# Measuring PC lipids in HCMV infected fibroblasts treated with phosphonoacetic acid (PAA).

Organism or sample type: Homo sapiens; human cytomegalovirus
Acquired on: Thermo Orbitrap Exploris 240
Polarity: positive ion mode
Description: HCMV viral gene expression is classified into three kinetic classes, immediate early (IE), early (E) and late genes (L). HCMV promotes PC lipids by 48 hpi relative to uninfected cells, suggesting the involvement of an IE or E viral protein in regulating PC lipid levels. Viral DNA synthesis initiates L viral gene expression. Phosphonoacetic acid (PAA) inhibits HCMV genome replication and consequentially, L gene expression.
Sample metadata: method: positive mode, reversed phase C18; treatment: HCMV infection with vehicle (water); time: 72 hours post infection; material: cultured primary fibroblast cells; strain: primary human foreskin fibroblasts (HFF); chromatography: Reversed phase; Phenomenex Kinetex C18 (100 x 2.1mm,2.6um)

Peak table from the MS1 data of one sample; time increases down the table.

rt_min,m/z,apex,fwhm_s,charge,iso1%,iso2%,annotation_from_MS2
1.97,231.0350,8.7e5,36,-,-,-,
2.05,347.0644,1.0e6,25,1,15,13,
2.49,273.0910,9.1e5,32,1,20,-,
4.30,502.2927,1.6e6,24,-,-,-,C23H46NO7P [M+Na]+
4.43,315.1742,1.4e6,15,-,-,-,C23H23O+
4.63,496.3396,6.7e6,14,1,26,4,LPC 16:0; C24H50NO7P [M+H]+
4.63,504.3084,9.6e5,14,1,28,-,LPE 20:3; C25H46NO7P [M+H]+
4.67,522.3552,6.4e6,18,1,29,6,LPC 18:1; C26H52NO7P [M+H]+
4.67,480.3083,1.5e6,14,1,27,5,LPE 18:1; C23H46NO7P [M+H]+
4.89,237.0792,8.8e5,11,1,7,-,
4.91,311.0981,1.8e6,10,-,-,-,
4.97,482.3604,8.7e5,12,1,25,-,
5.13,482.3240,1.8e6,9,1,23,-,
5.16,353.2662,1.1e6,8,1,20,-,
5.18,524.3708,4.9e6,10,1,28,5,LPC 18:0; C26H54NO7P [M+H]+
5.21,282.2790,1.4e6,8,1,22,-,C18H36NO+
5.34,413.3237,8.5e6,6,1,26,3,
5.34,391.3418,2.0e6,6,1,23,-,
5.34,450.4152,1.1e6,7,1,29,-,
5.36,256.2634,1.4e7,48,1,19,1,
5.36,492.4619,9.5e5,8,1,43,-,
5.44,439.3393,1.5e6,6,1,26,-,
5.45,388.1822,1.2e6,6,1,24,16,
5.47,311.0980,3.7e6,6,-,-,-,
5.52,434.1696,2.9e6,6,1,25,17,
5.52,237.0792,2.9e6,6,-,-,-,
5.52,385.1169,1.2e6,5,1,17,13,
5.53,339.2869,7.2e6,6,1,18,2,
5.53,317.3049,1.5e6,6,1,24,-,
5.53,729.5637,9.4e5,7,1,55,-,
5.58,284.2947,1.4e7,40,1,20,2,
5.63,365.3026,3.7e6,6,1,24,-,
5.63,755.5796,1.4e6,7,1,46,-,
5.63,343.3204,1.0e6,6,-,-,-,
5.65,381.2976,4.2e6,6,1,27,-,
5.65,771.5743,1.8e6,5,1,37,-,
5.65,341.3050,1.6e6,6,-,-,-,C21H41O3+
5.65,359.3156,1.4e6,6,-,-,-,MG 18:0; C21H42O4 [M+H]+
5.69,436.3253,1.0e6,29,-,-,-,
5.77,441.3547,1.1e6,5,1,39,-,
5.79,413.2662,2.5e7,35,1,28,-,
5.79,401.3415,1.1e6,5,-,-,-,
5.85,261.1484,1.3e6,29,-,-,-,
5.85,415.2724,1.1e6,34,-,-,-,
5.87,429.2401,7.1e6,33,-,-,-,
5.87,805.5496,3.5e6,27,-,-,-,
5.87,820.5205,1.3e6,23,-,-,-,
5.89,280.1623,1.5e6,31,-,-,-,
5.90,339.3450,1.7e6,26,-,-,-,
5.93,462.2007,3.0e6,4,1,35,-,
5.93,385.1171,1.5e6,4,-,-,-,
5.93,237.0793,1.2e6,4,-,-,-,
5.95,371.3155,2.4e6,24,1,27,-,Di(2-ethylhexyl) adipate; C22H42O4 [M+H]+
5.95,430.2433,2.0e6,32,-,-,-,
5.95,367.3183,1.5e6,5,-,-,-,
5.95,508.1882,8.6e5,4,-,-,-,
5.97,492.4045,6.2e7,32,1,33,6,
5.97,478.3889,5.1e7,30,1,32,6,C29H52NO4+
5.97,450.3577,4.1e7,33,-,-,-,C27H48NO4+
5.97,465.3766,9.0e6,30,1,17,-,
5.97,435.3217,3.7e6,30,-,-,-,
5.97,757.5952,1.8e6,5,1,42,-,
5.97,571.3968,1.7e6,5,1,45,-,
5.97,506.3838,1.5e6,34,-,-,-,
5.98,803.5430,2.4e7,26,1,53,-,
5.98,819.5169,2.7e6,21,-,-,-,
5.98,961.6728,1.2e6,5,-,-,-,
6.00,798.5877,7.3e6,25,1,48,16,
6.00,1153.7188,3.0e6,4,1,61,28,
6.00,1175.7012,1.6e6,4,1,99,-,
6.00,806.5527,1.0e6,23,-,-,-,
6.01,391.2842,1.6e8,29,1,26,4,
6.01,464.3732,2.8e7,32,-,-,-,C28H50NO4+
6.01,451.3611,1.2e7,32,1,16,2,
6.01,279.1590,9.2e6,29,-,-,-,
6.03,590.4331,1.8e6,16,-,-,-,
6.06,576.4173,1.4e6,17,-,-,-,
6.08,338.3417,6.8e6,38,-,-,-,C22H43NO [M+H]+
6.14,776.5799,1.6e6,8,1,50,16,
6.16,366.3730,4.5e6,16,1,25,4,
6.16,489.3127,1.2e6,16,1,36,-,C29H46O4P+
6.21,1249.7383,1.1e6,5,1,76,24,
6.21,1227.7569,9.7e5,5,1,73,-,
6.22,419.3156,1.2e6,11,1,27,-,
6.24,838.5592,2.0e6,7,1,52,-,C46H81NO10P+
6.24,843.5145,1.3e6,6,1,41,-,
6.32,852.5593,1.4e6,7,1,51,16,PI 34:2; C43H79O13P [M+NH4]+
6.32,857.5149,9.1e5,6,1,50,-,C43H79O13P [M+Na]+
6.35,876.5595,2.0e6,5,1,53,-,
6.35,881.5149,1.3e6,5,1,49,-,
6.35,599.5033,8.4e5,5,1,27,-,C39H67O4+
6.37,1024.6775,6.4e6,5,1,63,19,
6.37,1046.6595,6.4e6,5,1,64,23,
6.38,675.5434,9.7e6,8,1,37,8,C37H76N2O6P+
6.38,726.5026,1.2e6,7,1,56,-,
6.38,766.5590,8.9e5,5,1,38,-,
6.40,697.5253,9.9e5,8,1,55,-,
6.43,902.5750,4.8e6,6,1,60,18,PI 38:5; C47H81O13P [M+NH4]+
6.43,907.5305,2.6e6,5,1,47,17,C47H81O13P [M+Na]+
6.43,929.5121,1.3e6,5,1,37,-,
